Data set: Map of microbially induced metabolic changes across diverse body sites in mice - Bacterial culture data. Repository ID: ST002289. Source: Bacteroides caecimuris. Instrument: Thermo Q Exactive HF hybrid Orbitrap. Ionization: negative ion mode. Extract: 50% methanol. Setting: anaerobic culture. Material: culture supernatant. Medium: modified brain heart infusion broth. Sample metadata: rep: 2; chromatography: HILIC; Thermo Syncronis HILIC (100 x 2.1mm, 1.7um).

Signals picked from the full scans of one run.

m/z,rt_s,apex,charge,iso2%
59.996,101,1.5e4,-,-
406.053,101,1.5e4,-,-
409.052,101,1.4e4,-,-
139.001,101,1.3e4,-,-
100.914,102,1.2e5,-,-
117.358,102,4.9e4,-,-
144.891,102,3.0e4,-,-
115.151,102,1.6e4,-,-
100.952,103,6.4e4,-,-
117.918,103,5.1e4,-,-
93.009,103,3.1e4,-,-
117.924,103,1.9e4,-,-
116.326,103,1.4e4,-,-
237.923,103,1.4e4,-,-
117.526,103,1.3e4,-,-
116.713,103,4.4e4,-,-
117.325,103,3.8e4,-,-
257.946,103,3.1e4,-,-
100.940,103,2.6e4,-,-
99.027,103,1.9e4,-,-
101.012,103,1.8e4,-,-
287.956,103,1.4e4,-,-
100.915,104,8.3e4,-,-
117.367,104,4.4e4,3,-
117.527,104,2.7e4,-,-
345.092,104,5.5e4,-,-
73.018,104,5.2e4,-,-
298.964,104,3.7e4,-,-
279.008,104,3.0e4,-,-
117.527,104,2.2e4,-,-
117.718,104,1.7e4,-,-
226.737,104,1.4e4,-,-
117.352,105,3.8e4,-,-
116.686,105,3.7e4,-,-
116.326,105,1.7e4,-,-
117.542,105,1.6e4,-,-
233.929,105,1.5e4,-,-
116.713,105,3.7e4,-,-
117.500,105,1.4e4,-,-
148.952,106,1.2e5,-,-
116.681,106,7.1e4,-,-
117.358,106,7.0e4,-,-
318.736,106,6.7e4,-,-
73.017,106,5.6e4,-,-
124.954,106,2.2e4,-,-
116.540,106,1.3e4,-,-
100.012,107,1.2e5,-,-
306.852,107,1.4e4,-,-
274.999,107,1.4e4,-,-
235.045,108,1.0e5,-,-
117.353,108,3.2e4,-,-
117.928,108,1.5e4,-,-
117.542,108,1.4e4,-,-
117.008,109,1.1e5,1,-
73.018,109,4.7e4,-,-
73.041,109,4.3e4,-,-
116.713,109,4.1e4,-,-
96.960,109,2.7e4,-,-
215.037,109,2.7e4,-,-
100.925,109,2.5e4,-,-
117.527,109,2.4e4,-,-
116.514,109,2.4e4,-,-
397.034,109,2.2e4,-,-
99.027,109,1.7e4,-,-
217.003,109,1.6e4,-,-
117.008,110,1.1e5,1,-
273.977,110,9.3e4,-,-
226.829,110,2.4e4,-,-
227.012,110,2.1e4,-,-
290.889,110,1.5e4,-,-
117.029,110,1.0e5,1,-
118.025,110,5.3e4,-,-
73.017,110,5.1e4,-,-
112.985,110,3.8e4,-,-
137.966,110,3.7e4,-,-
116.035,110,2.0e4,-,-
117.717,110,1.6e4,-,-
117.893,110,1.3e4,-,-
117.010,111,1.1e5,-,-
258.030,111,7.4e4,1,-
117.358,111,5.6e4,-,-
116.672,111,4.3e4,-,-
117.352,111,3.6e4,-,-
116.687,111,3.5e4,-,-
333.109,111,1.5e4,-,-
117.542,111,1.4e4,-,-
73.041,111,5.4e4,-,-
114.934,111,2.2e4,-,-
229.936,111,2.0e4,-,-
326.937,111,2.0e4,-,-
226.800,111,1.3e4,-,-
155.939,112,3.3e4,-,-
392.003,112,1.5e4,-,-
117.011,113,1.1e5,1,-
296.966,113,7.5e4,-,-
116.681,113,5.4e4,-,-
117.358,113,5.2e4,-,-
154.943,113,1.8e4,-,-
117.718,113,1.7e4,-,-
117.500,113,1.4e4,-,-
202.035,113,1.3e4,-,-
288.964,113,5.6e4,-,-
198.933,113,4.8e4,-,-
217.003,113,2.6e4,-,-
117.928,113,1.9e4,-,-
117.353,114,2.4e4,-,-
117.919,114,2.0e4,-,-
117.717,114,1.3e4,-,-
117.029,114,1.2e5,-,-
117.008,114,1.0e5,1,-
226.071,114,2.5e4,-,-
114.934,114,1.9e4,-,-
117.527,114,1.8e4,-,-
136.974,114,1.8e4,-,-
116.514,114,1.6e4,-,-
98.990,114,1.4e4,-,-
226.801,115,1.7e4,-,-
317.967,115,1.5e4,-,-
117.029,115,1.2e5,-,-
527.249,115,4.1e4,-,-
118.046,115,2.4e4,-,-
274.004,115,1.6e4,-,-
116.035,115,1.4e4,-,-
136.862,117,1.5e4,-,-
85.999,117,3.5e4,-,-
100.914,119,5.3e4,-,-
199.941,119,3.2e4,-,-
117.367,119,2.0e4,-,-
144.891,119,1.6e4,-,-
115.897,119,1.4e4,-,-
100.926,119,1.4e4,-,-
100.952,119,5.0e4,-,-
100.914,120,4.8e4,-,-
247.998,120,1.6e4,-,-
277.975,120,1.4e4,-,-
277.859,121,6.1e4,-,-
117.009,121,2.8e4,-,-
146.927,121,2.5e4,-,-
281.853,121,1.6e4,-,-
144.955,122,1.7e4,-,-
84.009,122,1.0e5,-,-
279.856,123,6.0e4,-,-
144.066,123,3.7e4,-,-
83.025,123,3.1e4,-,-
284.931,123,2.5e4,-,-
169.834,123,2.0e4,-,-
61.988,123,1.9e4,-,-
115.897,123,1.8e4,-,-
174.977,123,1.6e4,-,-
134.864,124,5.3e4,-,-
171.831,124,2.2e4,-,-
117.042,124,1.2e5,-,-
100.926,124,1.4e4,-,-
136.862,125,2.2e4,-,-
117.011,125,1.7e4,-,-
178.940,125,1.5e4,-,-
132.867,126,8.8e4,-,-
139.001,126,5.7e4,-,-
185.006,126,4.6e4,-,-
100.914,126,4.1e4,-,-
230.102,126,3.4e4,-,-
115.897,126,2.2e4,-,-
224.017,126,1.6e4,-,-
144.890,126,1.5e4,-,-
153.868,126,1.3e4,-,-
116.995,126,8.7e4,-,-
117.042,126,8.7e4,-,-
134.865,126,3.6e4,-,-
100.926,126,1.6e4,-,-
115.943,127,2.4e4,-,-
100.914,128,1.6e4,-,-
212.055,129,3.2e4,-,-
117.043,130,5.5e4,-,-
226.119,130,4.9e4,-,-
192.066,131,2.7e4,1,-
227.103,131,2.4e4,1,-
100.953,131,2.0e4,-,-
83.025,131,4.2e4,-,-
190.050,131,2.1e4,1,-
195.050,131,1.3e4,-,-
117.918,132,9.6e4,-,-
100.952,132,3.1e4,1,-
115.943,132,2.2e4,-,-
144.955,132,1.3e4,-,-
100.915,133,2.6e4,-,-
116.995,133,1.5e4,-,-
357.165,133,1.4e4,-,-
144.891,134,1.3e4,-,-
173.962,134,1.5e4,-,-
259.042,135,3.1e4,1,-
100.914,135,1.9e4,-,-
100.926,135,1.5e4,-,-
105.960,136,1.2e5,-,-
167.836,136,5.3e4,-,-
171.830,136,1.6e4,-,-
218.959,137,1.2e5,-,-
59.013,137,8.9e4,-,-
169.833,137,5.0e4,-,-
325.012,137,3.6e4,1,-
115.897,137,2.4e4,-,-
